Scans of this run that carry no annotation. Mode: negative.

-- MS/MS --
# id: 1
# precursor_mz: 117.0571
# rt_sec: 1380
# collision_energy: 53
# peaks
64.9501 ... 55; 71.0503 ... 100; 73.0295 ... 73;
99.9271 ... 63; 101.8787 ... 69

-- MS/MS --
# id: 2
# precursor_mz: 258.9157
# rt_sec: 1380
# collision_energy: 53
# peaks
52.1489 ... 58; 61.0769 ... 65; 72.1147 ... 79;
82.4605 ... 72; 91.9729 ... 100; 132.5651 ... 84

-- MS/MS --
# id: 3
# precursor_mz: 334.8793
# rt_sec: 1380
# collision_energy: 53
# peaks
63.5562 ... 63; 71.3397 ... 60; 79.9401 ... 57;
91.9755 ... 100; 95.8106 ... 58; 210.3894 ... 70

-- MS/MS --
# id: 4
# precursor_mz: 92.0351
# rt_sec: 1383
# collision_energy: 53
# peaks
51.2718 ... 6; 58.5470 ... 6; 61.2670 ... 6;
68.9455 ... 8; 73.4454 ... 6; 77.0239 ... 8;
82.4376 ... 6; 86.6672 ... 7; 92.0352 ... 100

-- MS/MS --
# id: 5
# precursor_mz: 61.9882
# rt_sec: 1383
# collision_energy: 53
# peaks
61.9883 ... 100

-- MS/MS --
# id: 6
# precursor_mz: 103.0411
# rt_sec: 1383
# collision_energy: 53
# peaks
54.0619 ... 27; 57.0343 ... 55; 59.0137 ... 100;
66.9517 ... 32; 73.0298 ... 59; 87.9259 ... 98;
91.9768 ... 39; 103.0411 ... 60

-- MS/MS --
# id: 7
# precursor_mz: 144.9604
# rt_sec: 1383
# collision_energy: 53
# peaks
80.9806 ... 84; 97.8271 ... 82; 104.9703 ... 100;
124.1226 ... 82

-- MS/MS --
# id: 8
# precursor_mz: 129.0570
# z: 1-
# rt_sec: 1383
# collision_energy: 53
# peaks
67.6171 ... 58; 69.0344 ... 69; 72.7070 ... 62;
79.8482 ... 64; 82.6687 ... 59; 83.2956 ... 66;
85.0662 ... 100; 96.8280 ... 70; 110.6295 ... 60;
119.6725 ... 66

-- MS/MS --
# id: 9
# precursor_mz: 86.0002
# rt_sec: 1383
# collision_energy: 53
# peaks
51.2423 ... 36; 61.6514 ... 36; 86.0000 ... 100

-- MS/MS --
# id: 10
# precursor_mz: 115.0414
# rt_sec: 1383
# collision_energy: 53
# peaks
51.7960 ... 77; 73.3823 ... 97; 78.0047 ... 83;
89.4939 ... 99; 91.9734 ... 94; 110.0565 ... 100

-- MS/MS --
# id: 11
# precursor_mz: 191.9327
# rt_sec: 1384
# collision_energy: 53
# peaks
51.0195 ... 95; 52.9734 ... 88; 53.2560 ... 81;
53.2839 ... 77; 68.4119 ... 84; 87.8235 ... 89;
92.4885 ... 93; 94.6491 ... 88; 109.2879 ... 100;
159.1426 ... 98

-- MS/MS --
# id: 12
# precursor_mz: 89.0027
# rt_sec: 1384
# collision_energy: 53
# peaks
60.9928 ... 14; 71.0139 ... 100; 72.9934 ... 19;
87.0096 ... 49

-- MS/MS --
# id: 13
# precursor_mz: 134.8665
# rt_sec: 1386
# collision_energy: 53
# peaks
58.4078 ... 9; 59.5991 ... 9; 65.6695 ... 9;
92.8651 ... 9; 103.3095 ... 10; 111.5277 ... 10;
134.8667 ... 100

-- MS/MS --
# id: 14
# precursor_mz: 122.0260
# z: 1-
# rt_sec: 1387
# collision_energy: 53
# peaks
53.0417 ... 53; 61.9882 ... 65; 94.0308 ... 90;
122.0261 ... 100

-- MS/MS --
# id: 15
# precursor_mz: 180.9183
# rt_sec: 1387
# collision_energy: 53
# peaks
59.6453 ... 44; 83.1145 ... 66; 92.9206 ... 91;
107.4291 ... 57; 124.8925 ... 100; 131.5791 ... 61

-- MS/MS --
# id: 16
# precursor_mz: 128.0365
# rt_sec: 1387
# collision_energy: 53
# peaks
63.1262 ... 49; 66.7586 ... 57; 67.0278 ... 54;
67.1793 ... 53; 73.2192 ... 58; 73.8518 ... 62;
87.2603 ... 51; 106.6971 ... 54; 124.6703 ... 55;
125.5313 ... 56; 128.0371 ... 100

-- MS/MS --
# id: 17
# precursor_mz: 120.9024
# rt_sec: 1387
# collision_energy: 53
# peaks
54.4863 ... 89; 69.0606 ... 82; 73.1815 ... 100

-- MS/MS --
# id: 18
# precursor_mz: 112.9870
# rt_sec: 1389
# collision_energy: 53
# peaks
63.4409 ... 17; 68.6767 ... 17; 68.9957 ... 100;
81.1904 ... 17; 89.2606 ... 15; 109.6209 ... 20

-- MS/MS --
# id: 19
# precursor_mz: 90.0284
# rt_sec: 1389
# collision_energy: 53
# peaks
64.9424 ... 5; 73.3516 ... 5; 85.7750 ... 4;
90.0286 ... 100

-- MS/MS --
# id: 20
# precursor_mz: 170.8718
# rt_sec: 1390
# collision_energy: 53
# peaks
66.0998 ... 43; 91.0494 ... 47; 95.0835 ... 57;
103.0244 ... 47; 126.8821 ... 100; 163.9490 ... 62

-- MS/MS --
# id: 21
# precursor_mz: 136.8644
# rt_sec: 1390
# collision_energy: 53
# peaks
93.0353 ... 100; 108.8897 ... 30; 136.8639 ... 81

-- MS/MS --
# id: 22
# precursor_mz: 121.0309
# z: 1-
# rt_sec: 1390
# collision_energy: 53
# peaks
61.0445 ... 21; 63.8797 ... 20; 86.3803 ... 19;
91.4040 ... 22; 115.2569 ... 22; 121.0309 ... 100

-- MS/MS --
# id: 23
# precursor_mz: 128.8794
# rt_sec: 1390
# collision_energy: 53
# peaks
82.8722 ... 59; 84.9435 ... 77; 119.9886 ... 58;
128.8788 ... 100

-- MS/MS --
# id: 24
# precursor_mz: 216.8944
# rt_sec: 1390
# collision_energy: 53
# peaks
51.6426 ... 74; 53.8272 ... 70; 54.2225 ... 62;
56.2213 ... 73; 60.8226 ... 79; 63.5795 ... 71;
78.2168 ... 76; 78.9548 ... 70; 89.5673 ... 73;
130.2026 ... 74; 134.9487 ... 77; 168.8850 ... 100

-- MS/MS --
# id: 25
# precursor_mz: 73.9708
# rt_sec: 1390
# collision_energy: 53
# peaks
55.7423 ... 100; 57.9342 ... 88; 59.2518 ... 84;
59.6260 ... 79; 69.4492 ... 88; 69.9430 ... 95

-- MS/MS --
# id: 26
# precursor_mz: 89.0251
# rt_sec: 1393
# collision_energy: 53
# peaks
71.0141 ... 2; 87.0093 ... 2; 89.0251 ... 100

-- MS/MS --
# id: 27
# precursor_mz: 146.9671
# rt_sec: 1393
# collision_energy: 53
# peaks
58.9589 ... 7; 61.9883 ... 100; 87.9259 ... 19;
102.9500 ... 20; 120.8754 ... 4; 123.9480 ... 7;
127.9658 ... 4

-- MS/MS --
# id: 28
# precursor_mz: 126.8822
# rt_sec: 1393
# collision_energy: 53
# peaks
64.2573 ... 27; 80.4894 ... 31; 81.3697 ... 28;
82.9465 ... 100; 90.2252 ... 30; 126.8829 ... 61

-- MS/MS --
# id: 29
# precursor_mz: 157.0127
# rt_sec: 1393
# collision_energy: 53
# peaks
51.5490 ... 20; 53.8217 ... 19; 58.8138 ... 21;
72.8620 ... 19; 89.0252 ... 100; 97.5746 ... 21;
101.4430 ... 23; 131.8826 ... 24; 148.0178 ... 23

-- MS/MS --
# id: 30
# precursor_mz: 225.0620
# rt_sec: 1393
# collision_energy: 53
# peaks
59.1753 ... 76; 59.8752 ... 64; 76.1896 ... 80;
110.1197 ... 89; 113.5097 ... 100; 176.2063 ... 89

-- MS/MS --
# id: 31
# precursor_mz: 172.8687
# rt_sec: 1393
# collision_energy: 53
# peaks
51.8746 ... 81; 54.9033 ... 78; 56.1774 ... 85;
56.9411 ... 79; 62.7853 ... 93; 86.1614 ... 100

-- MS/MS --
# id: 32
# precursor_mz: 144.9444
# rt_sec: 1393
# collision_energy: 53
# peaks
53.0147 ... 66; 57.9062 ... 73; 76.1110 ... 100;
99.8845 ... 82; 115.8628 ... 81

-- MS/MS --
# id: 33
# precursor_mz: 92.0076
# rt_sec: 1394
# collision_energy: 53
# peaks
67.5953 ... 100; 69.4503 ... 75

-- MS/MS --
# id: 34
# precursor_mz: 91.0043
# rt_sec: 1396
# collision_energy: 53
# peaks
58.1430 ... 76; 74.5863 ... 85; 83.4808 ... 100

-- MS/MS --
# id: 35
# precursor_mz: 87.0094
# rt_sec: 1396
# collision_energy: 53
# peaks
66.8834 ... 20; 67.4551 ... 20; 79.2856 ... 28;
87.0094 ... 100

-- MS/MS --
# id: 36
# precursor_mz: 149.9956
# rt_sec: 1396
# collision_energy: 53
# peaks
69.2451 ... 87; 74.9033 ... 92; 82.2180 ... 84;
85.5268 ... 88; 93.3071 ... 87; 111.8265 ... 81;
140.9037 ... 100

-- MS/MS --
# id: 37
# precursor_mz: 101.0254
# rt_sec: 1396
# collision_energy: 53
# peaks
53.8193 ... 85; 64.9536 ... 74; 73.0297 ... 100;
75.1687 ... 97; 76.3033 ... 75; 94.1885 ... 86

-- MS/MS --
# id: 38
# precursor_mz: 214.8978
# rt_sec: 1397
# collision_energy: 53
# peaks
60.4510 ... 80; 69.6797 ... 76; 85.5585 ... 71;
86.4459 ... 82; 88.8734 ... 68; 98.0629 ... 89;
107.2500 ... 90; 154.5352 ... 100

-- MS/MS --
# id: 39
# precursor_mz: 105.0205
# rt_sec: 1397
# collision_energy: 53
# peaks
50.5017 ... 77; 52.0238 ... 68; 64.8031 ... 71;
65.4349 ... 65; 72.7377 ... 86; 74.3680 ... 84;
91.9743 ... 94; 102.8236 ... 100

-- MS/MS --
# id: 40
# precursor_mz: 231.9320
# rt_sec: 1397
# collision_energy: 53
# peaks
61.5076 ... 70; 68.1162 ... 70; 70.9525 ... 71;
91.9756 ... 100; 102.8064 ... 68; 105.2959 ... 80

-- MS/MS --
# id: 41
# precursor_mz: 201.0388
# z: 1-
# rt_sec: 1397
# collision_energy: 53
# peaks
72.8903 ... 26; 74.0913 ... 24; 89.0253 ... 100;
91.9743 ... 30

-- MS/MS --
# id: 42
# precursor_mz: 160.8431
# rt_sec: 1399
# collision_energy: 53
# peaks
55.8995 ... 11; 62.0224 ... 12; 73.0292 ... 12;
91.8624 ... 13; 160.8433 ... 100

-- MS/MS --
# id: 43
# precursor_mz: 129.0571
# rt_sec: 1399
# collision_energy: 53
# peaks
51.7716 ... 64; 84.9437 ... 100; 88.7323 ... 100;
97.1712 ... 89; 114.9187 ... 83

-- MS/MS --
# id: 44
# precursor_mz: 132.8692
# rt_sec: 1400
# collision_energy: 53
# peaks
92.0170 ... 8; 102.8587 ... 10; 104.9610 ... 10;
116.0281 ... 9; 132.8692 ... 100

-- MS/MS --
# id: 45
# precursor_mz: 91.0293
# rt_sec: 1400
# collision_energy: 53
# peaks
57.3383 ... 23; 74.5246 ... 35; 80.4531 ... 28;
91.0295 ... 100

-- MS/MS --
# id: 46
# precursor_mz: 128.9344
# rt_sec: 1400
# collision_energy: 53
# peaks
53.2096 ... 27; 84.9437 ... 100; 89.1895 ... 32;
91.9748 ... 45; 101.3598 ... 34; 126.6450 ... 46

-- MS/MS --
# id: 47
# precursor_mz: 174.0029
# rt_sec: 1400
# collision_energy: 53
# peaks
53.3574 ... 5; 58.3081 ... 5; 61.9882 ... 100

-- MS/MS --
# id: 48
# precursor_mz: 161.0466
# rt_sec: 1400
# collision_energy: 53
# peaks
59.5747 ... 74; 60.4362 ... 86; 63.7294 ... 68;
82.6594 ... 82; 85.0911 ... 70; 86.4333 ... 76;
100.5526 ... 86; 153.3484 ... 100

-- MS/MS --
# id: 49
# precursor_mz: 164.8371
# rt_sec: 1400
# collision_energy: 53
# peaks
52.3247 ... 26; 61.3231 ... 24; 69.3070 ... 27;
72.1219 ... 28; 78.6881 ... 30; 92.4333 ... 33;
141.2434 ... 26; 164.8373 ... 100

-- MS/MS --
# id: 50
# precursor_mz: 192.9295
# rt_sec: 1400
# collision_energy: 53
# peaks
57.9387 ... 84; 69.0855 ... 100; 70.0852 ... 82;
110.8805 ... 94

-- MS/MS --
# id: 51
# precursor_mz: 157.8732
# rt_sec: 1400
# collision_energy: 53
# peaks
53.4241 ... 37; 57.9756 ... 100; 58.8370 ... 38;
61.8271 ... 36; 113.4618 ... 46; 119.0185 ... 54;
157.8728 ... 54

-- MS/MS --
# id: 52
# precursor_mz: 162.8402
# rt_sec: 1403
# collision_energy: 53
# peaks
60.3838 ... 8; 68.8412 ... 9; 81.7806 ... 8;
97.7722 ... 9; 147.1892 ... 11; 162.8402 ... 100

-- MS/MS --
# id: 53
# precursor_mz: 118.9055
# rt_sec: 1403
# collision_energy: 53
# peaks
54.3462 ... 76; 60.8693 ... 100; 90.4588 ... 100;
91.6844 ... 99; 99.0052 ... 92

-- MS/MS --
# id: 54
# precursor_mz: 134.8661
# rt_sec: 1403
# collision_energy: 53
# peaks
50.9878 ... 9; 51.2534 ... 10; 56.6364 ... 9;
87.5374 ... 12; 89.7781 ... 10; 112.0499 ... 11;
116.3836 ... 11; 134.8667 ... 100

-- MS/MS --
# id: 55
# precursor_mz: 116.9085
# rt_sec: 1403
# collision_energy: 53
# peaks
59.0137 ... 55; 60.0126 ... 40; 63.0123 ... 43;
71.0503 ... 71; 99.9269 ... 100

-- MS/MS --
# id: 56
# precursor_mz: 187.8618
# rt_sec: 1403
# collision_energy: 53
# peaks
61.9883 ... 86; 84.9961 ... 32; 91.9738 ... 42;
112.1108 ... 27; 141.8693 ... 100; 159.8801 ... 72;
160.0162 ... 30

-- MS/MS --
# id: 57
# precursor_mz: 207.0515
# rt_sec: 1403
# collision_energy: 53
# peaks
71.2398 ... 79; 72.1862 ... 84; 79.4975 ... 77;
91.9750 ... 100; 103.1804 ... 91; 107.3762 ... 96

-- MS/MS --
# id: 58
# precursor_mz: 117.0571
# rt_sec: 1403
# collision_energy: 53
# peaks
55.6459 ... 42; 66.1455 ... 44; 68.2609 ... 43;
73.0297 ... 100; 75.8189 ... 42; 94.7659 ... 53;
99.9269 ... 54; 100.3298 ... 48; 105.3489 ... 59;
112.3223 ... 52

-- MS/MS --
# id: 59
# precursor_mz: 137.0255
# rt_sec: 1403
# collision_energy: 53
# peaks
52.5821 ... 16; 74.9462 ... 16; 93.0355 ... 100

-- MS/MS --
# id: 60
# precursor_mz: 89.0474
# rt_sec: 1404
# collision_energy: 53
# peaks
71.0139 ... 100; 87.0094 ... 71

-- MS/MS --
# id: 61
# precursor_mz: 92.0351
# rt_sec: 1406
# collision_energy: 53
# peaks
53.7321 ... 7; 57.6371 ... 7; 62.1656 ... 7;
84.1704 ... 7; 84.9796 ... 7; 90.0200 ... 8;
92.0353 ... 100

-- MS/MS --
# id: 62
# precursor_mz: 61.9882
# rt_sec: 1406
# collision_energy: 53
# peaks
61.9883 ... 100

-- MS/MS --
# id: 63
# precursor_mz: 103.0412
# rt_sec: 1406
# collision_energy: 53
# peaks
57.0344 ... 100; 59.0137 ... 97; 73.0297 ... 40;
76.0187 ... 33; 103.0412 ... 74

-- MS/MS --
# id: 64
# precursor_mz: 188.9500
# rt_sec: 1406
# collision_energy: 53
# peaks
52.0128 ... 41; 92.9296 ... 43; 132.0551 ... 43;
144.9602 ... 100

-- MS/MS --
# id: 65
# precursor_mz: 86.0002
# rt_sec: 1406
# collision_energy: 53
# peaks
69.5283 ... 37; 85.9999 ... 100

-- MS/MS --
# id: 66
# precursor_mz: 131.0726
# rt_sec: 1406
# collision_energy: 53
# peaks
83.0027 ... 39; 85.0664 ... 100; 89.8920 ... 41;
131.0726 ... 97

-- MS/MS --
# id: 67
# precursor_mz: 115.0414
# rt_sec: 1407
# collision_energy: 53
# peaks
52.3754 ... 81; 57.6902 ... 79; 63.0445 ... 100;
69.3210 ... 95; 91.9752 ... 90; 93.3661 ... 89

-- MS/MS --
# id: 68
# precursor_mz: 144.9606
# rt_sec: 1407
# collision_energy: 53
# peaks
87.0096 ... 85; 87.9263 ... 100; 97.0305 ... 90;
126.0663 ... 88

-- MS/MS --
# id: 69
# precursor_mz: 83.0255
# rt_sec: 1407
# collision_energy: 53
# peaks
51.0006 ... 92; 51.8763 ... 89; 53.1592 ... 100

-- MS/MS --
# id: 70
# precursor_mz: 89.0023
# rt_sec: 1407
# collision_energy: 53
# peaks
71.0139 ... 100; 87.0094 ... 61

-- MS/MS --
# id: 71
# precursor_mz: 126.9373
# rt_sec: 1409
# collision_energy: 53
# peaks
56.7782 ... 31; 65.2791 ... 37; 69.5860 ... 39;
82.9464 ... 100; 85.0971 ... 37; 94.4354 ... 38;
97.1614 ... 42

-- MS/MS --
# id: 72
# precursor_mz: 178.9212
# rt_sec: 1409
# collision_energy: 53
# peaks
52.9594 ... 48; 54.9612 ... 59; 57.9755 ... 88;
66.0125 ... 56; 80.0274 ... 64; 106.9371 ... 81;
122.8957 ... 100; 178.9212 ... 89

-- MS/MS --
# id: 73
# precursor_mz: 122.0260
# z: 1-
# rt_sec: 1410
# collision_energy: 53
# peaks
53.0831 ... 45; 61.9882 ... 85; 66.0350 ... 50;
67.0616 ... 41; 94.0306 ... 100; 109.9540 ... 45

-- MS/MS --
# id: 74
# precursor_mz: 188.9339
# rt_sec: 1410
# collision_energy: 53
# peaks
55.7500 ... 51; 55.7787 ... 40; 69.8704 ... 45;
93.6464 ... 58; 102.7549 ... 49; 144.9609 ... 100

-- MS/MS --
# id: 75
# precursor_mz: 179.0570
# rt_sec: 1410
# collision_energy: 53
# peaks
54.2578 ... 53; 69.2255 ... 62; 73.1391 ... 55;
74.6284 ... 55; 79.6142 ... 56; 99.6710 ... 64;
122.8959 ... 100

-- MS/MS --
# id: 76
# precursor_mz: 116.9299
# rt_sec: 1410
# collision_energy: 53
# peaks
62.9279 ... 54; 71.0501 ... 66; 73.0294 ... 100;
80.9528 ... 66; 87.8617 ... 59; 99.9265 ... 73

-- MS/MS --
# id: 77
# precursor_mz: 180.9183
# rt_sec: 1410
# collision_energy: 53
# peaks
68.9666 ... 63; 80.6136 ... 69; 91.9754 ... 100;
96.6198 ... 81; 131.3544 ... 77

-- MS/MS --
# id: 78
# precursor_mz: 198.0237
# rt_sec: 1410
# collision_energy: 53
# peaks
54.8355 ... 77; 55.2380 ... 85; 66.3998 ... 80;
113.8788 ... 88; 122.3621 ... 100

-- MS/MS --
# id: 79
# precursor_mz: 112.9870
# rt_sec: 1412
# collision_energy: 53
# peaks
51.8381 ... 12; 56.5438 ... 14; 59.1888 ... 13;
68.9958 ... 100; 69.9847 ... 14; 70.1161 ... 14;
73.6480 ... 16

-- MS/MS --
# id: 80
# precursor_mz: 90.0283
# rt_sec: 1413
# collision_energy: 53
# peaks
51.4345 ... 4; 53.4730 ... 4; 79.9883 ... 4;
90.0284 ... 100

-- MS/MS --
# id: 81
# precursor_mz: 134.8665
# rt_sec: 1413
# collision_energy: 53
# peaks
50.9578 ... 9; 56.5839 ... 10; 59.6482 ... 10;
61.9394 ... 10; 66.6326 ... 12; 134.8668 ... 100

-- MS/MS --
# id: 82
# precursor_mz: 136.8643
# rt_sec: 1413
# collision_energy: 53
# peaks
52.1018 ... 18; 53.4722 ... 18; 63.1139 ... 19;
68.1183 ... 23; 76.7567 ... 22; 79.8900 ... 22;
80.5022 ... 22; 93.0355 ... 100; 136.8640 ... 70

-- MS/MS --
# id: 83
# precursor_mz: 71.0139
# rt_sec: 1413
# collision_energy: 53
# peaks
58.7400 ... 33; 71.0139 ... 100

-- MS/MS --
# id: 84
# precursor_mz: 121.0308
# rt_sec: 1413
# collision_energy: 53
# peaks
51.2889 ... 14; 61.5165 ... 16; 121.0310 ... 100

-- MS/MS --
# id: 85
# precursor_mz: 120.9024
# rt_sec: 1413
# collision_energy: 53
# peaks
51.5335 ... 100; 54.3359 ... 91

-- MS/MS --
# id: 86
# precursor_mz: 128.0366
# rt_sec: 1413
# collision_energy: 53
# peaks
63.9395 ... 79; 68.0353 ... 90; 92.5312 ... 94;
105.6061 ... 100

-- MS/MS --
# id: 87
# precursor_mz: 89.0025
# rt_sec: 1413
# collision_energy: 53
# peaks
71.0139 ... 100; 72.9932 ... 31; 87.0095 ... 79

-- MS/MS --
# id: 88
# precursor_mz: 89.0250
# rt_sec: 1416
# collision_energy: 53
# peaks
71.0139 ... 3; 87.0093 ... 2; 89.0251 ... 100

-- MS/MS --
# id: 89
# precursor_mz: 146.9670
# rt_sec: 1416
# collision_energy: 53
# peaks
61.9882 ... 100; 63.8900 ... 4; 87.9262 ... 10;
102.9500 ... 6

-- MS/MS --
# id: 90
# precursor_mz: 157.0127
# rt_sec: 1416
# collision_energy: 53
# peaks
52.4620 ... 17; 59.4143 ... 17; 89.0251 ... 100;
139.5245 ... 25

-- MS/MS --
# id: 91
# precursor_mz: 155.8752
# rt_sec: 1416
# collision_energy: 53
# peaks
52.0853 ... 15; 56.0774 ... 15; 56.1481 ... 15;
57.9756 ... 100; 60.1173 ... 13; 63.4510 ... 16;
103.8465 ... 18; 109.0952 ... 17; 120.5158 ... 20;
125.2610 ... 19

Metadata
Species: Rattus norvegicus
MS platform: Thermo Q Exactive Orbitrap
Run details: treatment: vehicle (saline); health: chronic social isolation (depression model); time: 3 weeks treatment; material: serum; chromatography: HILIC; SeQuant ZIC-HILIC (150 x 2.1mm,5um); group: Chronic social isolation
Project: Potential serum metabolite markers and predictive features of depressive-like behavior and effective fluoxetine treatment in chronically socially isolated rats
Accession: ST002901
